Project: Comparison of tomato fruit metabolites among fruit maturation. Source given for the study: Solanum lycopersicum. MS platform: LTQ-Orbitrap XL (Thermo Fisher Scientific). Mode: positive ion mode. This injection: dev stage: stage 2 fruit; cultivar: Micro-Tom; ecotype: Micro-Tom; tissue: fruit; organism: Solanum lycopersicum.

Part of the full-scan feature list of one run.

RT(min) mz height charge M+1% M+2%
14.57 339.107 4.0e4 - - -
14.59 679.187 7.1e4 1 30 -
14.59 476.306 5.3e4 - - -
14.59 225.149 4.4e4 - - -
14.59 359.149 3.9e4 - - -
14.62 430.255 2.4e5 1 18 -
14.62 1020.319 2.3e5 1 45 18
14.62 238.071 1.1e5 - - -
14.62 841.240 8.9e4 1 43 -
14.62 490.228 8.7e4 1 23 -
14.62 473.202 7.0e4 1 40 -
14.62 629.256 5.9e4 1 39 -
14.62 325.113 5.8e4 - - -
14.62 1003.293 5.3e4 1 49 -
14.62 200.044 5.1e4 - - -
14.62 702.297 4.6e4 1 36 -
14.65 644.218 2.1e5 1 33 -
14.65 465.139 5.0e4 - - -
14.65 643.272 3.9e4 - - -
14.68 179.183 5.4e4 - - -
14.71 742.212 2.2e5 1 38 -
14.71 479.202 5.9e4 - - -
14.71 473.213 4.9e4 - - -
14.74 302.232 6.0e4 - - -
14.74 317.243 6.0e4 - - -
14.74 198.687 3.9e4 - - -
14.77 204.105 8.8e4 - - -
14.80 700.281 7.7e4 1 41 -
14.80 492.244 4.2e4 - - -
14.86 198.097 1.9e5 1 6 -
14.86 385.092 6.5e4 - - -
14.90 130.526 6.2e4 - - -
14.90 556.239 5.5e4 - - -
14.90 115.039 5.3e4 - - -
14.90 235.185 3.9e4 - - -
14.93 354.176 1.4e5 1 14 -
14.93 482.259 1.3e5 1 26 -
14.93 447.222 1.0e5 1 21 -
14.93 465.233 7.0e4 - - -
14.93 304.121 4.5e4 - - -
14.96 679.187 7.5e4 1 27 -
14.96 539.766 5.6e4 2 77 -
14.96 540.016 5.5e4 - - -
14.96 719.352 4.4e4 - - -
14.96 728.297 4.3e4 - - -
14.96 286.111 4.1e4 - - -
14.99 151.039 4.7e4 - - -
15.02 510.218 3.8e4 - - -
15.05 462.176 1.3e5 1 20 -
15.05 235.175 4.3e4 - - -
15.08 195.088 2.8e5 - - -
15.08 598.271 1.8e5 1 28 -
15.08 282.112 6.3e4 - - -
15.08 294.134 4.7e4 - - -
15.11 338.196 6.0e4 - - -
15.11 435.128 4.4e4 - - -
15.14 700.281 5.1e4 - - -
15.14 249.149 5.0e4 - - -
15.17 204.087 1.4e5 - - -
15.17 198.097 1.3e5 - - -
15.17 180.087 1.2e5 - - -
15.17 465.281 6.5e4 - - -
15.17 773.214 5.9e4 - - -
15.17 446.238 4.5e4 - - -
15.17 325.113 4.3e4 - - -
15.17 200.044 4.0e4 - - -
15.21 207.138 1.5e5 1 14 -
15.21 518.260 5.6e4 - - -
15.21 401.217 5.2e4 - - -
15.24 225.149 3.2e5 1 12 -
15.24 455.191 2.9e5 1 25 -
15.24 437.181 9.6e4 1 19 -
15.24 527.121 9.4e4 - - -
15.24 495.184 7.0e4 - - -
15.24 478.171 5.4e4 - - -
15.24 249.060 4.7e4 - - -
15.24 962.423 3.9e4 - - -
15.24 526.113 3.8e4 - - -
15.27 195.088 2.6e5 - - -
15.30 414.233 1.0e5 1 18 -
15.30 163.075 4.4e4 - - -
15.30 235.185 4.0e4 - - -
15.30 343.139 4.0e4 - - -
15.32 199.096 2.2e5 1 10 -
15.32 459.216 9.6e4 - - -
15.32 181.086 6.8e4 - - -
15.35 214.180 3.0e5 1 14 -
15.35 198.097 1.7e5 - - -
15.35 230.102 1.5e5 - - -
15.35 180.087 1.2e5 - - -
15.35 279.988 4.9e4 - - -
15.35 484.200 4.3e4 - - -
15.35 254.102 4.1e4 - - -
15.35 304.248 4.1e4 - - -
15.38 163.060 2.3e5 - - -
15.38 204.087 1.4e5 - - -
15.38 238.071 7.3e4 - - -
15.38 303.090 6.0e4 - - -
15.40 212.165 3.9e4 - - -
15.40 291.106 3.9e4 - - -
